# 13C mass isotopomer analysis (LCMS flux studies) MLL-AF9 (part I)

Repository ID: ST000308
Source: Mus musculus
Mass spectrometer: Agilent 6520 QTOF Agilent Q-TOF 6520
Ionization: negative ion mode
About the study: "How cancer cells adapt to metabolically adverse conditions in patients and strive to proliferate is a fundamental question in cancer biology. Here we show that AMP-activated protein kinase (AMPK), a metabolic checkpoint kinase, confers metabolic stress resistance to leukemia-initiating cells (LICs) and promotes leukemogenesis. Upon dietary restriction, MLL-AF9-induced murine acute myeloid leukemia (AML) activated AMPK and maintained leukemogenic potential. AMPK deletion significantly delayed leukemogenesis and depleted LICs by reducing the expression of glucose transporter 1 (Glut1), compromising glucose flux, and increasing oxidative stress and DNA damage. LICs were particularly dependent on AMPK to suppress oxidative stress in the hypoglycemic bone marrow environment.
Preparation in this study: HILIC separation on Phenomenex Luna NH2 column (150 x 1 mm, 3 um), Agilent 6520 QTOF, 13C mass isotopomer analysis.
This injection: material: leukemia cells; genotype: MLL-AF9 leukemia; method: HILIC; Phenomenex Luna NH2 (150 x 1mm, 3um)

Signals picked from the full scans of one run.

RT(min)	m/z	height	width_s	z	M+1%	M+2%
3.49	733.520	4.5e3	24	1	55	-
3.49	711.506	2.0e3	28	-	-	-
3.49	753.531	1.6e3	18	-	-	-
3.49	754.521	1.4e3	9	-	-	-
3.49	667.610	1.3e3	44	-	-	-
3.49	152.036	1.3e3	6	-	-	-
3.49	703.532	1.2e3	9	-	-	-
3.51	119.035	4.0e3	111	-	-	-
3.51	700.528	2.2e3	15	-	-	-
3.51	464.318	1.7e3	9	-	-	-
3.51	664.604	1.5e3	42	1	53	-
3.51	696.177	1.2e3	87	-	-	-
3.53	735.521	6.0e3	35	-	-	-
3.53	216.035	2.4e3	42	-	-	-
3.53	257.063	1.3e3	16	-	-	-
3.53	707.507	1.2e3	46	-	-	-
3.54	848.623	2.4e3	44	-	-	-
3.54	677.547	2.3e3	54	-	-	-
3.54	839.544	2.0e3	25	-	-	-
3.54	208.933	1.4e3	49	-	-	-
3.54	497.284	1.4e3	12	-	-	-
3.54	808.556	1.3e3	7	-	-	-
3.56	213.184	5.4e3	15	-	-	-
3.56	709.504	3.8e3	46	1	56	-
3.56	216.032	2.8e3	13	-	-	-
3.56	193.053	2.4e3	19	-	-	-
3.56	728.551	1.9e3	55	-	-	-
3.56	403.316	1.9e3	6	-	-	-
3.56	335.233	1.6e3	18	-	-	-
3.58	258.060	3.2e3	11	-	-	-
3.58	662.476	3.1e3	25	1	52	-
3.58	369.241	2.5e3	40	-	-	-
3.58	445.130	2.3e3	97	-	-	-
3.58	365.248	1.6e3	17	-	-	-
3.58	515.280	1.3e3	55	-	-	-
3.59	846.635	4.4e3	36	-	-	-
3.61	847.610	2.8e3	20	-	-	-
3.61	661.580	2.5e3	32	-	-	-
3.61	245.042	2.5e3	31	-	-	-
3.61	172.957	1.9e3	105	-	-	-
